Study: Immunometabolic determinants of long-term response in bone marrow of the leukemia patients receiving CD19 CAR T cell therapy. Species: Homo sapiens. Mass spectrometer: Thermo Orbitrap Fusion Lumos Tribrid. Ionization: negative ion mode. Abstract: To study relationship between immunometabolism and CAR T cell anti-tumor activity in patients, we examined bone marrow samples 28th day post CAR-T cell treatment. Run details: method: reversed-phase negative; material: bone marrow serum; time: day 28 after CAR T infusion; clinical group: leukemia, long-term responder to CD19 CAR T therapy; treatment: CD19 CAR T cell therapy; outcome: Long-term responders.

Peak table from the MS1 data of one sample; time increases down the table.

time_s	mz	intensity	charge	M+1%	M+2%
555	503.0533	2.5e5	-	-	-
556	431.0524	2.6e5	-	-	-
556	894.5481	2.6e5	-	-	-
556	491.0536	2.2e5	-	-	-
557	407.0142	7.6e5	-	-	-
557	295.1916	5.6e5	-	-	-
557	146.9234	4.1e5	-	-	-
557	477.0550	3.1e5	-	-	-
557	609.0388	2.8e5	-	-	-
558	307.1915	6.1e5	-	-	-
558	392.9984	8.9e5	-	-	-
558	387.0076	7.7e5	-	-	-
558	401.0229	6.9e5	-	-	-
558	269.0023	6.7e5	-	-	-
558	410.9898	5.1e5	-	-	-
558	441.0365	4.2e5	-	-	-
558	390.9837	3.1e5	-	-	-
558	553.0318	2.6e5	-	-	-
559	344.9981	7.6e5	-	-	-
559	436.9865	3.7e5	-	-	-
559	445.0488	3.5e5	-	-	-
559	587.0152	2.6e5	-	-	-
559	208.9843	2.3e5	-	-	-
560	415.0020	1.1e6	-	-	-
560	391.0203	6.3e5	-	-	-
560	493.0495	4.3e5	-	-	-
560	555.0282	4.1e5	-	-	-
560	415.0391	3.4e5	-	-	-
560	415.0578	3.1e5	-	-	-
560	393.0355	3.0e5	-	-	-
560	419.0141	9.6e5	-	-	-
560	493.2245	8.8e5	-	-	-
560	443.0674	7.6e5	-	-	-
560	484.0677	7.3e5	-	-	-
560	422.0680	6.4e5	-	-	-
560	356.9790	4.9e5	-	-	-
560	423.0272	4.9e5	-	-	-
560	412.9864	4.4e5	-	-	-
560	509.0601	4.3e5	-	-	-
560	465.0366	4.2e5	-	-	-
560	439.0397	4.1e5	-	-	-
560	481.0497	4.0e5	-	-	-
560	473.0432	3.9e5	-	-	-
560	559.0023	3.0e5	-	-	-
560	577.0118	2.9e5	-	-	-
560	477.0551	2.8e5	-	-	-
561	442.0695	1.2e6	-	-	-
561	427.0022	8.1e5	-	-	-
561	471.0270	6.6e5	-	-	-
561	513.0362	6.3e5	-	-	-
561	420.9926	6.2e5	-	-	-
561	463.0396	5.6e5	-	-	-
561	413.0423	5.5e5	-	-	-
561	409.0302	4.9e5	-	-	-
561	492.9925	4.3e5	-	-	-
561	521.0434	4.3e5	-	-	-
561	423.0979	4.2e5	-	-	-
561	595.0222	4.1e5	-	-	-
561	541.0506	3.7e5	-	-	-
561	507.0458	3.2e5	-	-	-
561	591.0482	3.2e5	-	-	-
561	516.9930	3.0e5	-	-	-
562	360.9917	7.8e5	-	-	-
562	439.0204	7.6e5	-	-	-
562	340.9849	7.1e5	-	-	-
562	525.0369	5.4e5	-	-	-
562	453.0365	4.5e5	-	-	-
562	368.9794	3.6e5	-	-	-
562	583.0220	2.9e5	-	-	-
562	457.0492	2.8e5	-	-	-
562	372.9912	1.0e6	-	-	-
562	493.0304	6.4e5	-	-	-
562	443.0334	4.7e5	-	-	-
562	553.0501	4.0e5	-	-	-
562	152.9968	3.0e5	-	-	-
563	432.9926	7.7e5	-	-	-
563	178.2963	6.7e5	-	-	-
563	331.1916	5.2e5	-	-	-
563	392.9799	3.6e5	-	-	-
563	548.9993	3.6e5	-	-	-
563	130.9925	3.0e5	-	-	-
563	400.9864	4.7e5	-	-	-
563	505.0496	2.9e5	-	-	-
563	198.9363	2.3e5	-	-	-
564	282.9811	5.8e5	-	-	-
565	441.0181	7.7e5	-	-	-
565	455.0337	4.5e5	-	-	-
565	487.0404	3.9e5	-	-	-
565	494.3255	6.8e5	-	-	-
566	485.0432	3.6e5	-	-	-
566	236.9793	2.8e5	-	-	-
566	527.0521	3.7e5	-	-	-
566	361.0292	2.7e5	-	-	-
566	508.3408	2.6e5	-	-	-
567	413.2914	8.6e5	-	-	-
567	433.0298	5.4e5	-	-	-
567	465.0550	4.4e5	-	-	-
567	599.0349	3.8e5	-	-	-
567	129.0557	3.7e5	-	-	-
567	504.9927	3.2e5	-	-	-
567	261.9140	2.6e5	-	-	-
568	498.9306	9.1e5	-	-	-
568	452.9986	8.3e5	-	-	-
568	451.0209	7.3e5	-	-	-
568	299.2229	5.5e5	-	-	-
568	449.0433	4.5e5	-	-	-
568	531.0466	4.3e5	-	-	-
568	524.9989	4.3e5	-	-	-
568	424.9867	4.2e5	-	-	-
568	313.2388	3.6e5	-	-	-
568	306.9823	2.7e5	-	-	-
568	462.9831	2.6e5	-	-	-
568	146.9386	2.2e5	-	-	-
568	469.2268	9.0e5	-	-	-
568	464.9988	8.7e5	-	-	-
568	503.0337	5.4e5	-	-	-
568	475.0397	5.1e5	-	-	-
568	448.9865	4.9e5	-	-	-
568	585.0184	4.8e5	-	-	-
568	495.0458	4.5e5	-	-	-
568	535.0400	3.7e5	-	-	-
568	190.9283	3.1e5	-	-	-
569	391.2855	1.3e6	-	-	-
569	557.0437	2.7e5	-	-	-
569	559.0021	2.5e5	-	-	-
569	312.1722	6.5e5	-	-	-
569	571.0407	4.4e5	-	-	-
569	529.0674	3.1e5	-	-	-
569	366.9827	2.7e5	-	-	-
570	403.2857	1.4e6	-	-	-
570	437.0049	7.9e5	-	-	-
570	483.0274	6.7e5	-	-	-
570	315.2543	1.1e6	-	-	-
570	333.2073	9.6e5	-	-	-
570	531.0269	8.6e5	-	-	-
570	514.9955	4.7e5	-	-	-
570	460.9866	3.4e5	-	-	-
570	571.0020	3.4e5	-	-	-
570	494.9892	3.3e5	-	-	-
571	491.0148	8.2e5	-	-	-
571	515.0336	5.5e5	-	-	-
571	589.0314	4.8e5	-	-	-
571	573.0374	3.9e5	-	-	-
571	547.0403	3.4e5	-	-	-
571	236.9793	3.0e5	-	-	-
571	605.0254	2.9e5	-	-	-
572	518.9895	3.1e5	-	-	-
573	533.0245	5.0e5	-	-	-
573	343.2490	4.9e5	-	-	-
573	545.0431	4.8e5	-	-	-
573	463.3069	4.7e5	-	-	-
573	446.0920	3.6e5	-	-	-
573	497.0430	3.7e5	-	-	-
573	218.9883	2.9e5	-	-	-
574	297.2073	7.5e5	-	-	-
574	502.9954	5.2e5	-	-	-
574	581.0241	4.1e5	-	-	-
574	526.9957	3.9e5	-	-	-
574	579.0083	3.4e5	-	-	-
574	583.0213	3.1e5	-	-	-
574	466.3304	3.1e5	-	-	-
574	479.3381	1.2e6	-	-	-
574	485.0048	9.1e5	-	-	-
574	567.0079	4.1e5	-	-	-
574	525.0559	3.6e5	-	-	-
574	471.0459	3.6e5	-	-	-
574	537.0377	3.3e5	-	-	-
574	607.0220	3.1e5	-	-	-
574	617.0248	3.0e5	-	-	-
574	414.9832	2.4e5	-	-	-
575	489.0177	7.5e5	-	-	-
575	507.0082	6.9e5	-	-	-
575	547.0586	4.1e5	-	-	-
576	470.9890	4.8e5	-	-	-
576	364.9854	4.1e5	-	-	-
576	390.9824	3.7e5	-	-	-
576	497.0610	3.5e5	-	-	-
576	526.3516	9.0e5	1	31	-
576	547.0018	4.8e5	-	-	-
576	538.9959	3.8e5	-	-	-
576	450.9831	3.4e5	-	-	-
576	609.0385	2.9e5	-	-	-
576	550.9957	2.8e5	-	-	-
577	482.9891	5.3e5	-	-	-
577	506.9891	3.2e5	-	-	-
577	210.9993	3.1e5	-	-	-
577	685.5293	2.9e5	-	-	-
577	517.0112	8.3e5	-	-	-
577	469.0113	8.1e5	-	-	-
577	476.9989	6.1e5	-	-	-
577	242.9866	6.0e5	-	-	-
577	422.9899	4.7e5	-	-	-
577	493.2244	4.6e5	-	-	-
577	438.9831	3.3e5	-	-	-
577	426.9829	3.0e5	-	-	-
577	583.0018	2.8e5	-	-	-
577	176.9978	2.6e5	-	-	-
578	523.0402	5.3e5	-	-	-
578	535.0018	4.7e5	-	-	-
578	575.0534	3.6e5	-	-	-
578	402.9832	3.0e5	-	-	-
579	565.0316	4.0e5	-	-	-
579	563.0534	3.5e5	-	-	-
579	512.2995	8.7e5	-	-	-
579	557.0050	3.4e5	-	-	-
580	521.0243	6.0e5	-	-	-
580	484.9860	2.5e5	-	-	-
580	435.3120	5.2e5	-	-	-
580	553.0308	4.2e5	-	-	-
580	505.0495	2.9e5	-	-	-
580	246.9813	2.3e5	-	-	-
581	377.2332	1.1e6	-	-	-
581	581.0443	4.1e5	-	-	-
581	559.0018	2.6e5	-	-	-
581	553.0499	2.4e5	-	-	-
582	450.2627	1.1e6	-	-	-
582	579.0080	3.0e5	-	-	-
582	414.9830	2.8e5	-	-	-
582	278.9874	2.8e5	-	-	-
582	270.9813	2.5e5	-	-	-
582	503.0522	2.5e5	-	-	-
582	176.9977	2.5e5	-	-	-
582	313.2387	3.5e5	-	-	-
583	526.2939	7.0e5	-	-	-
583	571.0210	3.9e5	-	-	-
583	347.1629	3.0e5	-	-	-
583	130.9925	2.1e5	-	-	-
583	323.2230	4.0e5	-	-	-
583	458.9893	3.9e5	-	-	-
584	299.2230	9.7e5	-	-	-
584	449.2549	9.7e5	-	-	-
584	625.0503	2.5e5	-	-	-
585	550.2459	1.3e6	1	34	-
585	460.9864	2.5e5	-	-	-
586	502.2940	9.1e5	-	-	-
586	333.2050	8.2e5	-	-	-
586	599.0148	2.4e5	-	-	-
586	475.3066	9.5e5	-	-	-
586	530.2676	8.2e5	-	-	-
587	283.0796	8.0e5	-	-	-
587	178.2962	7.7e5	-	-	-
588	592.2664	1.1e6	-	-	-
588	580.2867	3.7e5	-	-	-
588	774.5852	3.2e5	-	-	-
588	497.0428	2.9e5	-	-	-
588	246.9814	2.5e5	-	-	-
589	497.3489	2.1e5	-	-	-
590	218.9884	2.4e5	-	-	-
591	569.2727	3.7e5	-	-	-
592	556.3257	8.8e5	-	-	-
592	719.5353	4.6e5	-	-	-
592	383.2802	4.5e5	-	-	-
592	257.0035	2.7e5	-	-	-
592	453.0364	2.7e5	-	-	-
592	552.3675	6.3e5	-	-	-
592	474.9635	3.9e5	-	-	-
592	573.0370	3.2e5	-	-	-
592	617.0253	2.4e5	-	-	-
593	544.2660	1.1e6	-	-	-
593	770.5709	3.7e5	-	-	-
593	231.0054	2.6e5	-	-	-
593	880.6073	2.1e5	-	-	-
593	176.9978	2.6e5	-	-	-
593	792.5545	2.5e5	-	-	-
594	221.1547	1.3e6	-	-	-
594	307.0188	2.6e5	-	-	-
595	773.5820	6.6e5	-	-	-
595	337.2386	5.5e5	-	-	-
595	774.5300	3.6e5	-	-	-
595	129.9363	3.5e5	-	-	-
595	597.0556	3.1e5	-	-	-
595	329.9018	2.0e5	-	-	-
596	855.6598	4.0e5	-	-	-
596	372.1429	3.9e5	-	-	-
596	364.0746	2.9e5	-	-	-
596	477.3225	2.8e5	-	-	-
596	190.9935	2.1e5	-	-	-
596	806.5831	8.6e5	-	-	-
596	894.5479	5.4e5	1	55	-
596	687.5449	5.3e5	-	-	-
596	762.5084	4.2e5	-	-	-
596	898.4910	3.8e5	-	-	-
596	375.0259	2.7e5	-	-	-
596	243.0056	2.5e5	-	-	-
596	342.9828	2.4e5	-	-	-
596	316.9860	2.3e5	-	-	-
596	898.5784	2.2e5	-	-	-
597	748.5694	1.3e6	1	30	-
598	526.2942	1.3e6	-	-	-
598	178.2991	5.0e5	-	-	-
598	609.0176	2.4e5	-	-	-
598	536.9985	2.0e5	-	-	-
598	409.2962	3.6e5	-	-	-
598	245.0035	2.2e5	-	-	-
599	313.2387	1.4e6	-	-	-
599	872.5633	2.6e5	-	-	-
599	587.0348	2.1e5	-	-	-
599	186.9988	2.2e5	-	-	-
600	419.3020	8.4e5	-	-	-
600	606.3033	4.9e5	-	-	-
600	528.2859	3.5e5	-	-	-
600	686.2464	3.0e5	-	-	-
600	523.0402	2.6e5	-	-	-
600	766.5397	1.2e6	-	-	-
600	297.2437	9.5e5	-	-	-
600	855.5934	5.7e5	-	-	-
601	610.2458	3.5e5	-	-	-
601	639.0284	2.8e5	-	-	-
601	619.0211	2.7e5	-	-	-
602	803.5640	8.8e5	-	-	-
602	325.2386	7.3e5	-	-	-
602	349.2384	5.8e5	-	-	-
602	976.4918	2.8e5	-	-	-
602	218.9884	2.6e5	-	-	-
602	389.0226	2.5e5	-	-	-
602	205.0092	2.5e5	-	-	-
602	423.0273	2.2e5	-	-	-
602	473.0432	2.2e5	-	-	-
602	685.5296	4.1e5	-	-	-
602	788.5447	2.8e5	-	-	-
603	521.3485	3.1e5	-	-	-
603	607.0217	2.8e5	-	-	-
603	449.0431	2.6e5	-	-	-
603	483.3693	9.1e5	-	-	-
603	452.2788	7.0e5	-	-	-
603	251.0958	3.4e5	-	-	-
603	829.6447	2.9e5	-	-	-
603	609.0381	2.6e5	-	-	-
603	206.9883	2.3e5	-	-	-
604	514.9956	2.6e5	-	-	-
604	559.0022	2.3e5	-	-	-
605	832.6017	1.2e6	-	-	-
605	368.1616	9.4e5	-	-	-
605	146.9234	9.4e5	-	-	-
605	746.5547	9.2e5	-	-	-
605	876.5757	3.3e5	-	-	-
605	270.9813	2.6e5	-	-	-
605	391.0202	2.5e5	-	-	-
605	342.8552	9.3e5	-	-	-
605	194.9243	4.6e5	-	-	-
605	477.3223	4.1e5	-	-	-
605	651.0277	2.8e5	-	-	-
606	343.8530	4.4e5	-	-	-
606	467.3377	2.4e5	-	-	-
606	801.5486	9.6e5	-	-	-
606	340.8595	7.2e5	-	-	-
606	857.6105	6.6e5	-	-	-
606	391.8398	6.1e5	-	-	-
606	767.5430	5.9e5	-	-	-
606	148.9188	4.4e5	-	-	-
606	260.9162	2.6e5	-	-	-
606	553.0311	2.6e5	-	-	-
606	599.0147	2.3e5	-	-	-
606	194.9881	2.2e5	-	-	-
607	744.5552	5.9e5	-	-	-
607	833.6072	3.7e5	-	-	-
607	632.3190	3.6e5	-	-	-
607	878.5902	3.1e5	-	-	-
607	331.0198	2.8e5	-	-	-
607	424.9867	2.5e5	-	-	-
607	103.9314	2.5e5	-	-	-
607	421.0296	2.4e5	-	-	-
607	593.0245	2.3e5	-	-	-
607	285.1260	4.2e5	-	-	-
607	433.2964	4.1e5	-	-	-
607	230.9878	2.7e5	-	-	-
607	497.3485	2.5e5	-	-	-
607	557.0048	2.4e5	-	-	-
608	526.2941	1.4e6	-	-	-
608	363.2541	1.1e6	-	-	-
608	319.2644	1.1e6	-	-	-
608	829.5735	7.2e5	-	-	-
608	178.2968	6.9e5	-	-	-
608	771.5715	3.0e5	-	-	-
608	591.0278	2.8e5	-	-	-
608	740.5243	2.6e5	-	-	-
608	548.9990	2.4e5	-	-	-
608	560.9989	2.3e5	-	-	-
609	656.3189	6.8e5	-	-	-
609	578.3022	4.6e5	-	-	-
609	737.2616	4.6e5	-	-	-
609	660.2619	3.7e5	-	-	-
609	407.2805	2.8e5	-	-	-
609	736.2621	3.8e5	-	-	-
609	777.5486	3.0e5	-	-	-
609	880.6066	2.8e5	-	-	-
609	523.3642	2.8e5	-	-	-
609	526.9960	2.4e5	-	-	-
609	364.9861	2.3e5	-	-	-
609	521.0435	2.1e5	-	-	-
610	339.2541	1.3e6	-	-	-
610	192.9288	1.1e6	-	-	-
610	503.0339	2.5e5	-	-	-
610	455.0339	2.1e5	-	-	-
611	792.5542	2.9e5	-	-	-
611	639.0286	2.8e5	-	-	-
611	653.0446	2.3e5	-	-	-
612	102.9335	6.6e5	-	-	-
612	575.0533	2.7e5	-	-	-
612	422.9904	2.7e5	-	-	-
